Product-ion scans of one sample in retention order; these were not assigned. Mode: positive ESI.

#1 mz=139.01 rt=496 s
{"mz_values": [78.04, 79.00, 79.02, 87.50, 95.01, 96.00, 96.50, 97.01, 99.00, 104.02],
 "intensity_values": [150, 286, 335, 327, 196, 136, 363, 999, 206, 149]}

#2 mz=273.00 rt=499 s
{"mz_values": [118.92, 125.00, 139.00, 141.02, 151.00, 157.01, 166.99, 185.01, 194.99, 213.00],
 "intensity_values": [261, 200, 267, 463, 166, 830, 645, 221, 999, 240]}

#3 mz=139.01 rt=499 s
{"mz_values": [78.49, 86.00, 86.99, 87.50, 89.49, 95.01, 96.00, 96.50, 97.01, 139.00],
 "intensity_values": [187, 255, 433, 700, 161, 520, 446, 999, 980, 196]}

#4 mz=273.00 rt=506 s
{"mz_values": [107.01, 118.92, 123.00, 125.00, 141.02, 157.01, 167.00, 185.01, 194.99, 213.00],
 "intensity_values": [441, 213, 246, 175, 539, 564, 456, 387, 999, 448]}

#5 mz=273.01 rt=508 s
{"mz_values": [79.00, 97.01, 136.94, 141.02, 151.00, 157.01, 166.99, 185.01, 194.99, 213.00],
 "intensity_values": [79, 82, 176, 267, 164, 502, 428, 523, 999, 122]}

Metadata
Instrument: Maxis II HD Bruker q-TOF
Sample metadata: run type: blank
Data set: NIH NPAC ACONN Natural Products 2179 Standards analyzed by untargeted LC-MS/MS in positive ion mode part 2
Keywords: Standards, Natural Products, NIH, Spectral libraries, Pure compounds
